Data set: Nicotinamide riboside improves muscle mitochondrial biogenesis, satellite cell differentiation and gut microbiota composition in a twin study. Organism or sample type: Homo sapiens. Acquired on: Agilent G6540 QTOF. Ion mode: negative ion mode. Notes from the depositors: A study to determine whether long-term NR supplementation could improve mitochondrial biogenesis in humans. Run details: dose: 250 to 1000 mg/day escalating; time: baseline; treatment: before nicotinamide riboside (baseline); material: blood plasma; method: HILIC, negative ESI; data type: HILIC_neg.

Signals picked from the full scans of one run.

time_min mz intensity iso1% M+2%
0.45 817.005 1.2e3 - -
0.45 575.001 1.2e3 - -
0.45 839.015 1.2e3 - -
0.45 192.991 1.1e3 - -
0.45 204.992 1.1e3 - -
0.45 827.000 1.1e3 - -
0.45 751.002 1.1e3 - -
0.45 811.006 1.0e3 - -
0.45 252.990 9.7e2 - -
0.45 919.006 9.6e2 - -
0.45 911.006 8.9e2 - -
0.46 709.000 1.3e3 - -
0.46 330.994 1.3e3 - -
0.46 703.001 1.3e3 - -
0.46 250.994 1.2e3 - -
0.46 209.003 1.2e3 - -
0.46 819.009 1.2e3 - -
0.46 610.999 1.2e3 - -
0.46 741.005 1.2e3 - -
0.46 675.002 1.2e3 - -
0.46 212.991 1.1e3 - -
0.46 959.011 1.1e3 - -
0.46 851.007 1.0e3 - -
0.46 887.011 9.9e2 - -
0.46 901.007 9.8e2 - -
0.46 206.990 9.3e2 - -
0.46 931.011 9.2e2 - -
0.46 969.007 8.2e2 - -
0.47 771.000 1.3e3 - -
0.47 725.005 1.3e3 - -
0.47 635.001 1.3e3 - -
0.47 717.001 1.3e3 - -
0.47 410.998 1.3e3 - -
0.47 659.006 1.3e3 - -
0.47 392.989 1.2e3 - -
0.47 168.990 1.2e3 - -
0.47 809.006 1.2e3 - -
0.47 721.003 1.2e3 - -
0.47 743.005 1.2e3 - -
0.47 719.009 1.2e3 - -
0.47 738.999 1.2e3 - -
0.47 797.003 1.1e3 - -
0.47 889.004 1.1e3 - -
0.47 815.012 1.1e3 - -
0.47 310.993 1.1e3 - -
0.47 753.002 1.1e3 - -
0.47 907.005 1.0e3 - -
0.47 795.006 1.0e3 - -
0.47 779.008 1.0e3 - -
0.47 843.003 1.0e3 - -
0.47 248.996 9.2e2 - -
0.47 1021.015 8.8e2 - -
0.47 927.006 8.8e2 - -
0.47 961.017 8.4e2 - -
0.47 975.016 8.4e2 - -
0.48 859.007 1.3e3 - -
0.48 446.996 1.3e3 - -
0.48 629.002 1.2e3 - -
0.48 773.003 1.2e3 - -
0.48 897.014 1.1e3 - -
0.48 803.005 1.1e3 - -
0.48 837.004 1.0e3 - -
0.48 795.000 1.0e3 - -
0.48 869.007 1.0e3 - -
0.48 877.010 1.0e3 - -
0.48 863.005 1.0e3 - -
0.48 973.013 9.9e2 - -
0.48 909.011 9.9e2 - -
0.48 923.013 9.6e2 - -
0.48 913.009 9.5e2 - -
0.48 891.011 9.5e2 - -
0.48 1008.998 9.2e2 - -
0.48 1017.016 8.9e2 - -
0.48 879.004 8.4e2 - -
0.49 699.001 1.3e3 - -
0.49 593.000 1.3e3 - -
0.49 777.004 9.7e2 - -
0.49 949.010 8.6e2 - -
0.49 937.013 8.4e2 - -
0.50 796.997 1.1e3 - -
0.50 995.004 8.6e2 - -
0.51 806.999 8.6e2 - -
0.52 366.993 1.2e3 - -
0.52 821.004 1.0e3 - -
0.52 867.010 9.0e2 - -
0.52 889.015 8.9e2 - -
0.52 951.012 8.7e2 - -
0.53 414.991 1.2e3 - -
0.53 905.004 9.9e2 - -
0.53 755.009 9.8e2 - -
0.53 881.009 9.7e2 - -
0.53 719.002 9.2e2 - -
0.53 855.008 9.0e2 - -
0.53 917.008 9.0e2 - -
0.53 911.016 8.6e2 - -
0.54 865.006 9.7e2 - -
0.54 833.004 9.5e2 - -
0.54 901.004 8.8e2 - -
0.55 875.008 9.7e2 - -
0.55 296.993 9.1e2 - -
0.55 266.989 8.4e2 - -
0.56 382.994 1.3e3 - -
0.56 445.000 1.1e3 - -
0.56 507.002 1.1e3 - -
0.56 1079.013 9.4e2 - -
0.57 802.995 9.6e2 - -
0.57 290.987 8.6e2 - -
0.57 256.986 8.5e2 - -
0.58 689.003 1.3e3 - -
0.58 756.994 8.2e2 - -
0.59 760.998 1.3e3 - -
0.60 448.993 9.6e2 - -
0.60 749.003 9.4e2 - -
0.61 329.003 8.6e2 - -
0.63 719.011 1.1e3 - -
0.64 388.994 1.2e3 - -
0.64 493.000 1.2e3 - -
0.64 669.006 1.1e3 - -
0.65 632.998 1.3e3 - -
0.65 739.009 1.0e3 - -
0.65 778.999 9.9e2 - -
0.65 298.997 8.4e2 - -
0.66 633.005 1.2e3 - -
0.66 442.994 1.2e3 - -
0.66 729.011 1.1e3 - -
0.66 827.009 1.1e3 - -
0.66 767.008 9.1e2 - -
0.66 256.991 9.0e2 - -
0.66 815.007 8.9e2 - -
0.66 168.990 8.8e2 - -
0.67 691.002 1.2e3 - -
0.67 683.002 1.2e3 - -
0.67 282.998 1.1e3 - -
0.67 474.998 1.1e3 - -
0.67 352.997 1.1e3 - -
0.67 763.006 1.0e3 - -
0.67 280.987 9.6e2 - -
0.67 761.012 9.2e2 - -
0.67 224.997 8.3e2 - -
0.67 155.874 8.2e2 - -
0.68 521.001 1.3e3 - -
0.68 354.990 1.3e3 - -
0.68 328.995 1.3e3 - -
0.68 497.002 1.3e3 - -
0.68 379.000 1.3e3 - -
0.68 405.000 1.2e3 - -
0.68 755.004 1.2e3 - -
0.68 278.990 1.1e3 - -
0.68 316.992 1.1e3 - -
0.68 651.004 1.0e3 - -
0.68 246.983 9.0e2 - -
0.68 254.988 8.9e2 - -
0.68 897.009 8.6e2 - -
0.69 384.996 1.3e3 - -
0.69 614.999 1.3e3 - -
0.69 448.996 1.2e3 - -
0.69 511.002 1.1e3 - -
0.69 823.006 1.1e3 - -
0.69 709.009 1.0e3 - -
0.69 657.000 9.5e2 - -
0.69 742.540 8.9e2 - -
0.69 887.007 8.4e2 - -
0.70 380.997 1.3e3 - -
0.70 672.998 1.3e3 - -
0.70 819.005 1.0e3 - -
0.70 288.992 9.9e2 - -
0.70 735.005 8.5e2 - -
0.71 668.997 9.5e2 - -
0.71 677.009 9.0e2 - -
0.71 945.014 8.7e2 - -
0.71 208.985 8.7e2 - -
0.71 635.006 8.4e2 - -
0.72 281.001 9.2e2 - -
0.73 617.003 1.3e3 - -
0.73 525.001 1.0e3 - -
0.73 775.005 9.0e2 - -
0.73 867.002 8.6e2 - -
0.74 412.998 1.1e3 - -
0.74 849.008 9.6e2 - -
0.74 738.504 8.6e2 - -
0.75 388.993 1.0e3 - -
0.75 717.003 1.0e3 - -
0.75 779.005 9.9e2 - -
0.75 446.992 9.2e2 - -
0.75 813.014 8.6e2 - -
0.76 777.011 1.2e3 - -
0.76 518.997 1.1e3 - -
0.76 378.992 1.0e3 - -
0.76 835.002 9.3e2 - -
0.77 870.548 1.3e3 - -
0.77 344.984 1.3e3 - -
0.77 726.996 8.5e2 - -
0.78 339.001 1.1e3 - -
0.78 180.879 1.0e3 - -
0.78 266.989 8.4e2 - -
0.78 190.994 8.3e2 - -
0.79 424.994 1.2e3 - -
0.79 591.001 9.3e2 - -
0.79 700.994 9.3e2 - -
0.79 891.011 8.5e2 - -
0.80 487.003 1.0e3 - -
0.80 256.990 9.4e2 - -
0.80 513.000 9.4e2 - -
0.80 653.007 8.6e2 - -
0.80 223.000 8.4e2 - -
0.81 481.003 1.3e3 - -
0.81 699.002 1.3e3 - -
0.81 435.003 1.1e3 - -
0.81 354.998 1.1e3 - -
0.81 348.994 9.8e2 - -
0.81 674.996 9.2e2 - -
0.81 551.004 8.7e2 - -
0.81 785.006 8.3e2 - -
0.82 570.994 1.2e3 - -
0.82 556.990 1.0e3 - -
0.82 560.997 9.4e2 - -
0.82 611.000 9.2e2 - -
0.82 935.014 9.2e2 - -
0.82 527.000 8.9e2 - -
0.83 541.002 1.1e3 - -
0.83 669.003 1.1e3 - -
0.83 256.987 8.4e2 - -
0.84 372.997 1.2e3 - -
0.84 286.990 1.0e3 - -
0.84 388.998 1.0e3 - -
0.84 647.007 9.6e2 - -
0.84 829.013 9.5e2 - -
0.84 754.996 9.2e2 - -
0.84 873.004 8.4e2 - -
0.85 412.993 1.1e3 - -
0.85 720.995 8.7e2 - -
0.86 446.993 1.0e3 - -
0.86 706.997 9.2e2 - -
0.86 558.999 9.0e2 - -
0.87 458.996 1.2e3 - -
0.87 776.998 8.3e2 - -
0.88 701.006 9.3e2 - -
0.89 227.998 1.2e3 - -
0.89 508.994 1.1e3 - -
0.89 747.010 1.0e3 - -
0.89 334.997 1.0e3 - -
0.89 739.009 8.9e2 - -
0.89 870.996 8.5e2 - -
0.89 576.997 8.5e2 - -
0.89 863.001 8.2e2 - -
0.90 338.997 1.0e3 - -
0.90 322.994 1.0e3 - -
0.90 568.995 9.4e2 - -
0.90 559.002 8.9e2 - -
0.92 709.007 8.3e2 - -
0.93 585.006 1.1e3 - -
0.93 442.993 1.1e3 - -
0.93 415.000 1.0e3 - -
0.93 805.012 9.2e2 - -
0.93 595.008 9.0e2 - -
0.93 456.990 8.5e2 - -
0.94 486.998 1.1e3 - -
0.94 847.004 9.2e2 - -
0.95 352.994 1.0e3 - -
0.95 274.995 1.0e3 - -
0.96 767.003 9.5e2 - -
0.96 813.539 8.5e2 - -
0.97 426.997 9.6e2 - -
0.97 428.999 8.6e2 - -
0.98 338.992 1.1e3 - -
0.98 392.987 1.0e3 - -
0.98 750.538 1.0e3 - -
0.98 745.008 9.8e2 - -
0.98 790.569 8.9e2 - -
0.98 258.998 8.3e2 - -
0.98 833.006 8.3e2 - -
0.99 318.986 1.1e3 - -
1.02 266.993 1.0e3 - -
1.02 823.004 9.8e2 - -
1.02 715.001 9.6e2 - -
1.03 240.991 1.3e3 - -
1.03 513.000 1.3e3 - -
1.03 254.994 1.3e3 - -
1.03 627.003 1.3e3 - -
1.03 647.001 1.2e3 - -
1.03 392.991 1.2e3 - -
1.03 717.519 1.2e3 - -
1.03 571.004 1.2e3 - -
1.03 558.995 1.2e3 - -
1.03 741.010 1.2e3 - -
1.03 687.000 1.2e3 - -
1.03 606.996 1.2e3 - -
1.03 775.009 1.1e3 - -
1.03 713.008 1.1e3 - -
1.03 982.998 1.1e3 - -
1.03 761.006 1.1e3 - -
1.03 773.006 1.1e3 - -
1.03 733.007 1.1e3 60 106
1.03 825.009 1.1e3 - -
1.03 424.995 1.1e3 - -
1.03 754.999 1.1e3 - -
1.03 168.990 1.1e3 - -
1.03 278.988 1.1e3 - -
1.03 238.995 1.1e3 - -
1.03 805.013 1.0e3 54 96
1.03 799.007 1.0e3 - -
1.03 751.007 9.9e2 - -
1.03 697.004 9.8e2 - -
1.03 793.005 9.5e2 - -
1.03 721.002 9.4e2 - -
1.03 845.004 9.1e2 - -
1.03 929.015 8.8e2 - -
1.03 801.005 8.7e2 - -
1.04 428.999 1.3e3 - -
1.04 404.992 1.3e3 - -
1.04 272.995 1.3e3 - -
1.04 731.003 1.3e3 - -
1.04 534.996 1.3e3 - -
1.04 270.990 1.3e3 - -
1.04 444.992 1.3e3 - -
1.04 725.011 1.3e3 48 93
1.04 533.000 1.3e3 - -
1.04 224.996 1.2e3 - -
1.04 180.990 1.2e3 - -
1.04 595.005 1.2e3 - -
1.04 783.006 1.2e3 - -
1.04 677.003 1.2e3 - -
1.04 596.998 1.2e3 - -
1.04 496.999 1.2e3 - -
1.04 590.993 1.2e3 - -
1.04 659.001 1.2e3 - -
1.04 260.997 1.2e3 - -
1.04 705.000 1.2e3 - -
1.04 520.998 1.2e3 - -
1.04 247.001 1.2e3 - -
1.04 656.998 1.1e3 - -
1.04 328.994 1.1e3 - -
1.04 568.997 1.1e3 - -
1.04 701.005 1.1e3 - -
1.04 187.005 1.1e3 - -
1.04 723.005 1.1e3 - -
1.04 673.001 1.1e3 - -
1.04 977.001 1.0e3 - -
1.04 692.997 1.0e3 - -
1.04 809.006 1.0e3 - -
1.04 821.004 1.0e3 - -
1.04 797.002 9.9e2 - -
1.04 651.003 9.7e2 - -
1.04 791.003 9.7e2 - -
1.04 682.996 9.5e2 - -
1.04 621.003 9.3e2 - -
1.04 865.011 9.1e2 - -
1.04 875.003 9.0e2 - -
1.04 829.004 8.9e2 - -
1.04 208.985 8.9e2 - -
1.04 802.558 8.7e2 - -
1.04 155.874 8.7e2 - -
1.04 94.995 8.6e2 - -
1.04 759.007 8.6e2 - -
1.04 206.988 8.3e2 - -
1.04 989.010 8.2e2 - -
1.05 286.995 1.3e3 - -
1.05 254.990 1.3e3 - -
1.05 378.997 1.3e3 - -
1.05 352.994 1.3e3 - -
1.05 492.998 1.2e3 - -
1.05 531.004 1.2e3 - -
1.05 578.999 1.2e3 - -
1.05 561.002 1.2e3 - -
1.05 695.006 1.1e3 - -
1.05 292.990 1.1e3 - -
1.05 847.007 1.1e3 - -
1.05 691.004 1.1e3 - -
1.05 739.010 1.1e3 - -
1.05 556.999 1.0e3 - -
1.05 744.996 9.8e2 - -
1.05 867.001 9.7e2 - -
1.05 675.008 9.4e2 - -
1.05 755.007 9.4e2 - -
1.05 236.980 9.3e2 - -
1.05 855.018 9.0e2 - -
1.05 280.985 8.8e2 - -
1.05 941.004 8.8e2 - -
1.05 693.010 8.6e2 - -
1.05 132.868 8.4e2 - -
1.05 835.016 8.3e2 - -
1.05 204.992 8.2e2 - -
1.06 617.000 1.2e3 - -
1.06 524.998 1.2e3 - -
1.06 302.993 1.2e3 - -
1.06 611.001 1.1e3 - -
1.06 743.010 1.1e3 - -
1.06 671.004 1.0e3 - -
1.06 688.997 1.0e3 - -
1.06 795.000 9.8e2 - -
1.06 785.005 9.4e2 - -
1.06 190.994 9.0e2 - -
1.06 1005.011 8.8e2 - -
1.06 811.007 8.4e2 - -
1.06 885.007 8.3e2 - -
1.07 550.997 1.3e3 - -
1.07 738.997 1.0e3 - -
1.07 865.003 1.0e3 - -
1.07 328.990 9.5e2 - -
1.07 889.010 9.0e2 - -
